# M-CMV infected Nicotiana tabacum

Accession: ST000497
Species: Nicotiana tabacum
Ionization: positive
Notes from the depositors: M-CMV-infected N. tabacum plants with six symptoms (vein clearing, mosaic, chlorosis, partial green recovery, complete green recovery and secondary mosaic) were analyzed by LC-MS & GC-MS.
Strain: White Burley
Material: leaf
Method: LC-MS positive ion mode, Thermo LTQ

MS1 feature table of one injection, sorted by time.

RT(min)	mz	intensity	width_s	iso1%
0.60	572.7	5.7e4	2	-
0.60	323.0	5.6e4	3	19
0.60	406.9	4.6e4	2	-
0.60	317.2	4.6e4	4	-
0.60	337.0	3.5e4	2	-
0.60	602.6	3.4e4	2	-
0.60	574.7	3.0e4	2	-
0.60	742.6	3.0e4	3	-
0.60	504.8	2.6e4	2	-
0.60	826.1	2.3e4	3	-
0.61	656.7	4.5e4	2	-
0.61	658.7	3.7e4	2	-
0.61	740.6	3.0e4	2	-
0.62	202.1	8.8e4	3	-
0.62	878.4	8.1e4	2	47
0.62	190.9	7.2e4	2	-
0.62	275.0	6.8e4	3	-
0.62	694.5	5.0e4	2	-
0.62	610.7	4.9e4	3	-
0.62	669.8	4.4e4	3	51
0.62	753.6	3.5e4	2	-
0.62	668.8	3.4e4	2	-
0.62	780.6	3.1e4	2	-
0.62	444.9	2.5e4	2	-
0.62	836.6	2.2e4	2	-
0.62	360.9	2.1e4	2	-
0.62	955.7	2.0e4	3	53
0.63	526.8	1.0e5	2	-
0.63	880.5	7.6e4	2	31
0.63	358.9	7.4e4	2	-
0.63	442.7	6.2e4	3	-
0.63	964.5	5.7e4	2	52
0.63	798.6	5.3e4	2	52
0.63	460.1	5.2e4	2	-
0.63	778.5	4.6e4	3	-
0.63	585.4	4.2e4	2	-
0.63	838.6	4.0e4	2	62
0.63	882.5	3.9e4	3	68
0.63	528.9	3.9e4	2	-
0.63	837.5	3.4e4	3	-
0.63	612.7	3.3e4	3	48
0.63	696.6	3.2e4	1	48
0.63	946.4	3.2e4	3	-
0.63	586.5	3.1e4	1	-
0.63	669.5	3.0e4	3	-
0.63	921.4	3.0e4	3	71
0.63	762.3	2.6e4	2	-
0.63	872.4	2.5e4	2	47
0.63	846.5	2.4e4	3	-
0.63	862.4	2.4e4	4	66
0.63	662.4	2.2e4	2	63
0.63	630.7	1.1e5	2	22
0.63	189.2	1.1e5	3	-
0.63	548.6	8.2e4	1	-
0.63	632.7	7.4e4	2	-
0.63	714.7	6.8e4	3	40
0.63	718.7	5.8e4	2	-
0.63	296.9	5.8e4	1	-
0.63	800.6	4.8e4	2	43
0.63	671.8	4.3e4	2	52
0.63	966.5	4.2e4	3	63
0.63	223.1	4.1e4	1	-
0.63	884.6	3.9e4	2	45
0.63	466.8	3.4e4	1	-
0.63	510.8	3.4e4	3	-
0.63	587.6	3.3e4	3	-
0.63	678.7	3.2e4	2	-
0.63	864.5	3.1e4	2	58
0.63	968.5	3.0e4	3	-
0.63	547.7	2.7e4	2	-
0.63	793.9	2.6e4	2	-
0.63	720.7	2.5e4	2	-
0.63	717.7	2.4e4	2	-
0.63	325.3	2.4e4	2	-
0.63	797.9	2.4e4	3	-
0.63	886.6	2.2e4	3	-
0.63	504.1	2.1e4	2	-
0.63	614.8	2.1e4	2	-
0.63	970.7	2.0e4	4	-
0.64	144.1	9.7e4	2	-
0.64	173.0	5.5e4	2	-
0.64	804.9	5.1e4	1	33
0.64	550.3	4.4e4	3	-
0.64	219.1	4.3e4	3	-
0.64	182.1	3.8e4	2	-
0.64	718.1	3.3e4	3	-
0.64	690.0	3.2e4	2	-
0.64	691.9	3.1e4	3	46
0.64	775.5	3.1e4	3	-
0.64	938.5	3.0e4	3	-
0.64	464.1	2.9e4	3	-
0.64	905.2	2.6e4	3	-
0.64	911.8	2.6e4	4	-
0.64	976.7	2.6e4	3	-
0.64	554.9	2.4e4	2	-
0.64	899.2	2.4e4	2	-
0.64	931.0	2.4e4	2	-
0.64	888.6	2.4e4	2	64
0.64	515.1	2.3e4	3	-
0.64	620.6	2.2e4	2	51
0.64	702.3	2.2e4	3	-
0.64	972.9	2.1e4	1	-
0.64	756.8	2.1e4	2	76
0.64	782.5	2.1e4	1	-
0.64	807.7	2.1e4	3	-
0.64	765.1	2.1e4	2	-
0.64	589.7	2.1e4	3	-
0.64	850.6	2.1e4	3	-
0.64	602.1	2.0e4	2	-
0.64	996.4	2.0e4	4	-
0.65	192.0	6.3e4	1	-
0.65	941.2	3.4e4	2	-
0.65	400.3	3.4e4	2	-
0.65	949.0	2.9e4	3	-
0.65	812.7	2.3e4	2	-
0.65	842.5	2.2e4	3	46
0.65	266.1	6.7e4	2	-
0.65	914.7	4.1e4	3	-
0.65	942.2	4.0e4	2	-
0.65	944.7	3.3e4	3	74
0.65	840.6	3.0e4	4	-
0.65	844.9	2.7e4	3	-
0.65	998.2	2.5e4	3	94
0.65	779.6	2.5e4	3	-
0.65	576.8	2.4e4	3	-
0.65	556.7	2.3e4	2	-
0.65	980.7	2.3e4	2	-
0.66	207.9	6.9e4	1	-
0.66	988.1	3.6e4	3	-
0.66	585.6	3.5e4	2	-
0.66	893.8	3.3e4	3	-
0.66	933.5	2.9e4	3	-
0.66	895.4	2.2e4	1	62
0.66	907.1	2.2e4	2	-
0.66	108.0	2.2e4	2	-
0.66	806.8	2.1e4	3	-
0.66	803.9	2.1e4	3	-
0.66	130.0	9.5e4	2	-
0.66	236.0	6.6e4	1	20
0.66	993.9	2.8e4	3	-
0.66	536.6	2.3e4	3	-
0.66	787.5	2.2e4	5	-
0.67	207.1	1.0e5	2	-
0.67	306.7	7.7e4	3	-
0.67	86.0	4.3e4	1	-
0.67	87.0	3.6e4	1	-
0.67	391.1	3.2e4	5	-
0.67	407.0	3.0e4	1	-
0.67	305.4	3.0e4	2	-
0.68	333.4	6.6e4	3	-
0.68	319.9	4.3e4	3	-
0.68	277.2	3.2e4	2	-
0.68	335.0	1.2e5	2	-
0.68	374.9	1.2e5	2	16
0.68	339.3	1.2e5	2	16
0.68	187.2	1.1e5	2	-
0.68	356.0	7.4e4	2	-
0.68	201.2	6.6e4	2	-
0.68	349.3	6.3e4	3	-
0.68	132.1	5.7e4	2	-
0.68	374.1	5.6e4	2	-
0.68	219.2	3.4e4	4	-
0.68	490.1	2.8e4	2	39
0.68	314.0	2.5e4	4	-
0.69	176.1	1.1e5	2	-
0.69	360.1	7.0e4	5	24
0.69	368.0	5.9e4	2	23
0.69	220.0	5.6e4	2	-
0.69	327.9	4.8e4	2	18
0.69	300.0	4.5e4	2	-
0.69	152.1	3.7e4	4	-
0.69	343.1	3.7e4	2	25
0.69	338.4	3.6e4	2	-
0.70	177.1	1.2e5	3	-
0.70	332.2	1.2e5	2	-
0.70	181.1	9.2e4	10	-
0.70	166.1	8.1e4	2	-
0.70	285.1	4.8e4	3	-
0.70	367.3	4.5e4	2	-
0.70	213.1	4.0e4	4	-
0.70	331.2	2.7e4	3	-
0.70	342.2	2.5e4	2	-
0.70	180.2	9.4e4	4	-
0.70	85.0	3.9e4	3	-
0.70	228.1	2.6e4	8	-
0.70	97.0	2.4e4	4	-
0.71	261.0	5.3e4	4	27
0.71	159.1	3.1e4	4	-
0.71	221.1	2.5e4	4	-
0.71	260.2	2.0e4	3	-
0.72	100.1	5.7e4	2	-
0.72	129.1	5.2e4	2	-
0.72	127.1	3.9e4	4	-
0.72	256.1	3.2e4	4	-
0.72	115.1	2.2e4	4	-
0.72	179.2	9.3e4	2	-
0.72	310.2	7.9e4	2	17
0.72	146.2	3.8e4	3	-
0.72	247.1	2.9e4	3	-
0.73	203.2	9.6e4	2	-
